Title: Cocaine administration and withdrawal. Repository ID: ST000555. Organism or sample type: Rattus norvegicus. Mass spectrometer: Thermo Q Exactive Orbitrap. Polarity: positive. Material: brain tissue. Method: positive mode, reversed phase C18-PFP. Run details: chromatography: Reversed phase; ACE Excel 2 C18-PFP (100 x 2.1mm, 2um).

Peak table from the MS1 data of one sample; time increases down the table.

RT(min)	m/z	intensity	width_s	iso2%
0.53	308.3	5.4e4	5	-
0.55	231.0	5.1e4	4	-
0.55	414.1	3.8e4	4	-
0.55	140.0	3.1e4	4	-
0.55	422.1	3.1e4	5	-
0.55	194.8	7.7e4	3	-
0.55	401.7	5.9e4	2	-
0.55	306.6	5.6e4	4	-
0.55	444.2	5.3e4	4	-
0.55	332.7	4.9e4	3	-
0.55	514.0	4.2e4	4	-
0.55	249.9	4.0e4	4	-
0.55	415.0	3.9e4	2	-
0.55	403.6	3.8e4	5	-
0.55	437.6	3.7e4	3	-
0.55	445.3	3.5e4	2	-
0.55	545.4	3.2e4	3	-
0.55	585.8	3.1e4	4	-
0.55	730.0	2.8e4	3	-
0.56	304.6	1.1e5	4	-
0.56	687.5	4.1e4	5	-
0.56	560.5	3.8e4	2	-
0.56	399.6	3.8e4	3	-
0.56	544.3	3.6e4	3	-
0.56	699.9	3.1e4	2	-
0.56	585.0	3.0e4	4	-
0.56	617.8	3.0e4	4	-
0.56	614.3	2.9e4	2	-
0.56	451.0	2.7e4	3	-
0.56	120.2	1.2e5	4	-
0.56	247.9	7.5e4	4	-
0.56	416.9	6.1e4	4	-
0.56	529.9	4.8e4	7	-
0.56	473.1	4.7e4	4	-
0.56	615.1	4.5e4	2	-
0.56	624.7	3.4e4	3	-
0.56	475.2	3.3e4	2	-
0.56	499.0	3.1e4	4	-
0.56	262.0	3.0e4	3	-
0.56	333.5	3.0e4	3	-
0.56	360.4	2.9e4	3	-
0.56	467.2	2.9e4	3	-
0.56	942.1	2.8e4	2	-
0.56	347.4	2.8e4	2	-
0.56	506.2	2.8e4	3	-
0.56	578.1	2.7e4	3	-
0.57	248.8	9.9e4	4	-
0.57	400.5	9.4e4	4	-
0.57	184.2	7.2e4	4	-
0.57	262.8	6.9e4	3	-
0.57	402.6	6.3e4	3	-
0.57	261.0	5.3e4	3	-
0.57	415.7	5.0e4	3	-
0.57	432.4	5.0e4	4	-
0.57	318.6	4.9e4	3	-
0.57	458.4	4.3e4	3	-
0.57	348.3	4.0e4	3	-
0.57	686.3	4.0e4	3	-
0.57	516.6	3.9e4	4	-
0.57	543.3	3.3e4	2	-
0.57	745.3	3.1e4	2	-
0.57	473.7	3.1e4	3	-
0.57	480.1	2.8e4	3	-
0.57	710.5	2.8e4	4	-
0.57	112.2	2.7e4	6	-
0.57	542.3	2.7e4	4	-
0.58	161.1	7.6e4	4	-
0.58	86.3	6.0e4	4	-
0.58	305.6	5.4e4	4	-
0.58	204.3	5.3e4	3	-
0.58	486.2	4.3e4	6	-
0.58	586.3	4.3e4	3	-
0.58	286.7	4.3e4	3	-
0.58	423.3	4.2e4	3	-
0.58	514.8	4.2e4	8	-
0.58	428.1	4.0e4	2	-
0.58	143.1	3.9e4	3	-
0.58	300.8	3.7e4	3	-
0.58	529.0	3.7e4	5	-
0.58	530.2	3.1e4	3	-
0.58	255.0	2.8e4	4	-
0.58	465.5	2.7e4	3	-
0.59	215.1	5.6e4	2	-
0.59	472.5	3.9e4	3	-
0.59	617.4	3.7e4	4	-
0.59	430.0	3.5e4	3	-
0.59	502.0	3.1e4	3	-
0.59	568.2	2.7e4	3	-
0.59	173.1	3.9e4	2	-
0.60	183.1	9.0e4	3	-
0.60	298.3	4.0e4	4	-
0.60	456.8	3.8e4	2	-
0.60	372.9	3.7e4	4	-
0.60	288.9	3.5e4	3	-
0.60	760.6	3.3e4	5	-
0.60	224.2	3.2e4	4	-
0.60	388.8	3.1e4	3	-
0.60	701.6	2.6e4	4	-
0.61	657.0	3.5e4	4	-
0.61	556.9	2.9e4	5	-
0.61	692.7	2.8e4	4	-
0.61	756.5	2.7e4	4	-
0.61	598.7	5.6e4	3	-
0.61	85.1	5.5e4	3	-
0.61	666.5	5.4e4	5	-
0.61	800.5	3.9e4	4	-
0.61	521.6	3.7e4	1	-
0.61	626.6	2.9e4	4	-
0.62	478.8	1.2e5	3	-
0.62	698.7	9.7e4	3	-
0.62	159.1	9.0e4	3	-
0.62	682.5	6.4e4	4	-
0.62	680.5	6.0e4	3	-
0.62	548.8	5.1e4	3	-
0.62	588.0	4.9e4	4	-
0.62	639.7	4.8e4	4	-
0.62	832.5	4.6e4	4	-
0.62	850.5	4.0e4	4	-
0.62	687.8	4.0e4	4	-
0.62	700.5	3.8e4	5	-
0.62	768.5	3.2e4	4	-
0.62	582.7	3.1e4	6	-
0.62	980.9	2.8e4	2	-
0.63	646.7	1.2e5	3	-
0.63	510.7	1.2e5	2	-
0.63	714.6	1.1e5	2	-
0.63	546.7	1.1e5	3	-
0.63	730.5	1.1e5	2	-
0.63	462.7	9.1e4	2	-
0.63	614.6	9.0e4	3	-
0.63	109.1	8.4e4	2	-
0.63	310.9	8.1e4	3	-
0.63	580.7	7.7e4	3	-
0.63	664.7	6.0e4	4	-
0.63	564.7	5.8e4	2	-
0.63	480.8	5.7e4	2	-
0.63	748.6	5.5e4	2	-
0.63	655.7	5.5e4	3	-
0.63	512.7	5.3e4	4	-
0.63	374.7	5.2e4	2	-
0.63	528.6	5.1e4	2	-
0.63	866.4	5.1e4	3	-
0.63	884.6	5.0e4	3	-
0.63	732.4	4.9e4	5	-
0.63	227.1	4.8e4	4	-
0.63	883.6	4.6e4	4	-
0.63	594.1	3.9e4	6	-
0.63	807.6	3.5e4	2	-
0.63	412.8	3.3e4	3	-
0.63	951.4	2.9e4	4	-
0.63	662.6	1.0e5	4	-
0.63	630.8	9.2e4	3	-
0.63	798.6	8.4e4	4	-
0.63	782.6	8.1e4	4	-
0.63	530.7	7.6e4	3	-
0.63	277.0	7.2e4	3	-
0.63	648.7	7.0e4	4	-
0.63	496.7	6.7e4	3	-
0.63	526.6	6.7e4	4	-
0.63	677.9	6.5e4	3	-
0.63	596.7	6.4e4	3	-
0.63	815.5	6.0e4	2	-
0.63	587.6	5.9e4	3	-
0.63	519.9	5.5e4	2	-
0.63	619.2	5.4e4	3	-
0.63	209.1	5.3e4	3	-
0.63	344.8	5.2e4	3	-
0.63	536.9	5.2e4	3	-
0.63	621.8	5.1e4	4	-
0.63	950.0	5.1e4	3	-
0.63	882.5	5.0e4	4	-
0.63	510.1	5.0e4	3	-
0.63	588.8	4.8e4	2	-
0.63	566.8	4.7e4	2	-
0.63	467.9	4.6e4	3	-
0.63	591.8	4.6e4	2	-
0.63	970.1	4.6e4	3	-
0.63	384.0	4.6e4	1	-
0.63	535.9	4.5e4	3	-
0.63	697.8	4.4e4	4	-
0.63	586.8	4.3e4	3	-
0.63	610.7	4.3e4	3	-
0.63	713.2	4.3e4	3	-
0.63	920.8	4.2e4	2	-
0.63	628.0	4.1e4	6	-
0.63	688.7	4.1e4	3	-
0.63	666.7	4.0e4	3	-
0.63	830.2	3.9e4	5	-
0.63	573.0	3.7e4	4	-
0.63	638.8	3.7e4	3	-
0.63	589.8	3.7e4	2	-
0.63	645.8	3.7e4	3	-
0.63	451.8	3.7e4	2	-
0.63	959.1	3.6e4	3	-
0.63	765.3	3.6e4	3	-
0.63	948.3	3.5e4	5	-
0.63	705.4	3.4e4	3	-
0.63	537.9	3.2e4	7	-
0.63	857.6	3.1e4	3	-
0.64	202.0	1.2e5	2	-
